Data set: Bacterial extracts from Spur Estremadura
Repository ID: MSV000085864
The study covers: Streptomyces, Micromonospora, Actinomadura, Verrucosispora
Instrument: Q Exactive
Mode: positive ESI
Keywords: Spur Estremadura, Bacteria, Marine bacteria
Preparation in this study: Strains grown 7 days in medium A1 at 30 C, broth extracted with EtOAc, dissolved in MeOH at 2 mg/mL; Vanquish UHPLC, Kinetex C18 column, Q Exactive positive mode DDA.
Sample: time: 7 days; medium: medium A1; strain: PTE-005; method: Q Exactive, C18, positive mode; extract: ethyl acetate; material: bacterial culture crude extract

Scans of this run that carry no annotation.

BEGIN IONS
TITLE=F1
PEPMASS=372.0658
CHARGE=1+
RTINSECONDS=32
98.984 100
111.044 6
174.992 38
251.000 23
306.370 5
325.874 6
327.007 13
END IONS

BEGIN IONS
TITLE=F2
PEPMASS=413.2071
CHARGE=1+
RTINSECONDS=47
87.045 7
88.076 1
90.977 1
114.091 1
132.103 1
140.088 1
156.999 2
157.102 1
158.098 35
174.112 5
180.080 12
200.109 1
202.125 1
240.101 1
256.115 8
300.963 3
331.203 35
353.186 1
413.207 100
END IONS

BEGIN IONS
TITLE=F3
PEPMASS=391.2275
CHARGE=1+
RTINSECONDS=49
87.045 14
140.087 2
149.023 19
157.102 3
158.098 100
174.112 8
200.109 14
234.134 8
278.981 3
391.223 12
END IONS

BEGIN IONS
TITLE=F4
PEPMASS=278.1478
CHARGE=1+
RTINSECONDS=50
87.045 100
88.048 19
89.049 18
158.098 4
174.112 5
192.981 5
216.123 4
217.126 2
218.124 7
236.970 2
278.149 19
END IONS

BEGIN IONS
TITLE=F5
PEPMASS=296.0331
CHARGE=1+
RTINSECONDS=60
87.045 3
97.077 4
125.071 8
153.066 3
159.028 19
160.032 14
166.072 2
197.001 5
204.088 3
211.016 59
227.011 40
229.027 100
245.022 27
250.092 3
255.006 49
273.017 92
296.032 3
END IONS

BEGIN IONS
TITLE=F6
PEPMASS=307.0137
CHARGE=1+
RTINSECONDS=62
84.045 80
90.977 4
100.069 2
144.047 2
146.117 2
155.081 2
171.014 13
177.064 4
181.010 61
196.985 4
198.980 11
214.995 9
216.991 19
219.875 2
224.979 9
235.001 2
237.908 3
241.985 4
242.990 6
244.891 2
253.881 10
255.881 12
265.960 5
282.018 13
283.875 6
284.032 7
294.998 3
307.013 100
END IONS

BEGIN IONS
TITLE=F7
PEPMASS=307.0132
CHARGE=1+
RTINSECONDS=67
80.948 2
84.045 71
90.977 4
115.077 2
152.947 3
171.014 11
177.063 6
181.010 4
182.191 2
196.985 6
197.892 2
198.979 10
214.995 14
216.990 19
223.976 2
224.979 12
235.000 3
235.869 3
237.908 2
241.986 4
242.990 8
253.881 11
255.881 16
256.000 5
265.960 6
282.017 11
283.873 8
307.012 100
END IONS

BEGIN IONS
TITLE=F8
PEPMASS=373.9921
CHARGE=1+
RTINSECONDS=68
89.982 4
98.985 36
118.136 5
174.992 16
189.215 4
210.013 15
245.957 13
248.956 34
252.997 6
256.986 13
263.968 9
265.959 7
268.821 5
271.997 9
299.993 6
318.002 9
327.990 11
328.994 100
331.001 4
345.997 57
351.059 10
352.046 6
372.057 5
373.993 35
END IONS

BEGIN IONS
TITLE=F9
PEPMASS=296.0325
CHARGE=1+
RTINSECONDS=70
87.045 4
97.077 3
125.071 7
141.995 2
150.078 4
153.066 3
197.001 5
211.016 57
211.108 3
224.996 2
227.011 38
229.027 100
245.022 26
252.043 2
255.006 51
273.017 99
296.032 2
END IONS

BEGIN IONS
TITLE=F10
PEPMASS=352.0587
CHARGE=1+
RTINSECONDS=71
160.133 3
165.102 4
181.097 8
209.091 3
213.966 2
219.179 2
231.978 2
235.004 6
237.033 2
251.204 3
254.938 2
265.025 3
267.042 61
277.221 4
281.022 5
283.038 22
285.053 100
299.032 4
301.048 14
308.066 2
311.032 73
324.015 6
329.043 98
352.058 3
END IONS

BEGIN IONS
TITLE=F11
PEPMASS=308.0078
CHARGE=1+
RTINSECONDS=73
111.044 3
222.992 3
238.986 39
241.003 2
256.997 100
266.981 34
275.007 8
280.012 2
284.991 17
END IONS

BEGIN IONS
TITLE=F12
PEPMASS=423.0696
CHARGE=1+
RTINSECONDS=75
84.960 8
90.977 100
111.044 6
185.013 2
211.020 45
213.007 23
231.017 3
256.998 2
257.025 6
395.073 2
END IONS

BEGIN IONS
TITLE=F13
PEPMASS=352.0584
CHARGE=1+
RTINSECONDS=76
165.103 3
181.097 9
209.092 2
265.027 4
267.043 50
270.025 3
281.022 3
283.037 21
285.053 100
288.035 3
299.032 3
301.048 13
308.069 2
311.032 64
329.043 98
352.058 3
END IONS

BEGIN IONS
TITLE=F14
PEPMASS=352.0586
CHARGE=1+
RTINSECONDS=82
165.102 3
181.097 8
209.093 3
226.036 2
241.026 2
242.029 3
242.081 3
243.044 3
244.045 5
265.028 4
267.042 49
269.022 3
270.025 8
281.022 5
283.037 20
285.053 100
287.032 4
288.036 9
299.034 4
301.048 13
308.069 2
311.032 65
329.043 94
352.059 4
END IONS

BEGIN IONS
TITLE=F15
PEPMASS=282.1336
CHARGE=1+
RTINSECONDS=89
87.044 4
90.977 39
91.055 3
95.117 3
149.023 90
190.072 7
193.049 17
202.014 3
205.245 3
212.996 6
218.034 3
218.068 8
231.007 9
236.080 3
237.077 12
240.991 4
253.882 6
264.073 6
265.119 3
275.111 3
282.134 100
END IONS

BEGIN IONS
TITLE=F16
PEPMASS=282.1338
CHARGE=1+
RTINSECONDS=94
87.044 5
90.977 42
100.026 2
149.023 82
163.203 2
166.073 3
190.072 4
193.049 19
218.068 4
236.077 4
237.076 5
253.881 7
263.900 6
264.073 8
282.133 100
END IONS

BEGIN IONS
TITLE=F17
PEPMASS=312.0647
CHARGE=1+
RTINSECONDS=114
87.045 3
102.092 14
117.959 2
149.023 2
153.102 3
156.970 3
170.985 4
186.981 5
188.996 4
199.054 3
200.037 3
200.997 3
204.992 6
209.037 2
213.032 2
215.048 2
219.007 4
227.048 36
241.027 4
243.042 32
245.058 73
261.053 21
265.917 2
271.038 27
289.048 100
306.375 3
312.066 2
END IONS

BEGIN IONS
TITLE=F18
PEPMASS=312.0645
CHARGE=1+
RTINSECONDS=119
87.045 4
102.092 4
153.102 2
156.970 2
170.985 5
186.980 7
188.995 7
199.052 3
200.996 3
204.990 10
213.033 3
225.032 3
227.048 34
241.028 3
243.042 29
245.058 67
247.903 2
261.053 15
271.037 29
289.048 100
312.065 3
END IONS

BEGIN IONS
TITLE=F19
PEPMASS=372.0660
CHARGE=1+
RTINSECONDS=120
90.977 9
98.985 100
111.045 6
147.065 6
174.992 34
251.000 19
306.349 5
327.007 11
END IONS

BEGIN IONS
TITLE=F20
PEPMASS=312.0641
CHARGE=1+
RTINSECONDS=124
117.959 2
153.103 2
156.970 4
170.985 6
184.965 2
186.980 10
188.996 7
199.054 4
204.991 12
227.047 32
227.068 2
241.028 3
243.042 25
245.058 63
261.053 19
271.037 24
271.064 2
289.048 100
END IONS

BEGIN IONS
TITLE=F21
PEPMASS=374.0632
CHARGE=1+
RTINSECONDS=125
90.977 11
98.985 100
102.989 5
107.905 6
111.858 5
174.993 24
176.989 11
251.001 6
252.997 11
259.821 5
306.382 9
329.004 7
END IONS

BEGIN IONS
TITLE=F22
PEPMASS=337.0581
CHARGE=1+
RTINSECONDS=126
84.960 47
85.029 5
90.948 7
102.971 5
132.959 25
144.958 12
158.974 20
160.953 12
170.973 10
174.969 33
186.969 53
189.020 7
198.969 33
202.964 13
216.979 25
220.974 23
227.070 12
231.032 19
234.989 35
245.081 21
262.985 9
263.091 10
273.046 7
273.075 100
291.052 25
291.086 47
309.063 7
337.060 8
END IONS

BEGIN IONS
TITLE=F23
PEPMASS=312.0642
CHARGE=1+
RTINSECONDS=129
87.045 3
102.091 2
153.102 2
156.969 3
170.985 4
173.001 3
186.021 3
186.980 6
188.995 5
197.000 3
200.996 3
204.991 8
213.032 3
225.032 2
227.048 28
237.076 3
241.027 8
243.042 30
245.058 74
261.053 19
265.915 2
271.037 28
289.048 100
307.060 3
END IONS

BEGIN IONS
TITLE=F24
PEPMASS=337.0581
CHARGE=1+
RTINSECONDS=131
84.960 57
132.958 25
144.958 11
158.974 21
160.953 12
168.958 6
170.974 9
174.969 29
186.969 56
189.021 9
190.964 6
198.969 34
202.964 15
216.979 27
220.975 21
227.071 8
231.031 17
234.990 44
243.031 5
245.081 22
255.065 8
262.985 8
263.092 10
273.076 100
291.053 27
291.087 54
309.064 6
337.058 11
END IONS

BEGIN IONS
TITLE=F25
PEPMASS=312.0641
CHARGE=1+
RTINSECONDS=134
87.044 2
156.970 2
165.054 2
173.001 4
186.021 2
186.980 2
197.000 2
200.996 5
202.975 2
227.047 25
241.027 12
243.043 25
245.058 67
261.053 15
271.037 25
289.048 100
END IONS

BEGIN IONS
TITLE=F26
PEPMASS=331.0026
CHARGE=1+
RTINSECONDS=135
98.985 100
100.989 2
174.992 7
176.989 12
185.959 2
203.970 2
213.967 11
231.978 5
266.874 4
284.884 2
308.046 7
END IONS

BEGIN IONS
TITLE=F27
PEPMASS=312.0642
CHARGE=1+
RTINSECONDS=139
87.045 3
102.092 3
117.959 2
156.969 4
165.055 4
173.001 4
186.021 3
197.001 3
199.053 2
200.995 7
202.975 2
225.032 3
227.048 31
241.027 13
243.043 30
245.058 70
261.053 17
271.037 27
289.048 100
307.058 2
END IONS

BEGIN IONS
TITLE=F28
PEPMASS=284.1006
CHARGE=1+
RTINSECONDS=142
130.065 15
284.100 100
END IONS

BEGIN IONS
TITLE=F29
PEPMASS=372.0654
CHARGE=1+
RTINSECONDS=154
98.985 100
111.044 7
133.084 6
147.064 6
174.992 30
251.000 30
327.008 9
358.181 6
END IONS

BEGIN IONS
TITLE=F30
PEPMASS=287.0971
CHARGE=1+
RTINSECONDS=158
90.977 100
215.142 17
242.165 50
243.173 6
END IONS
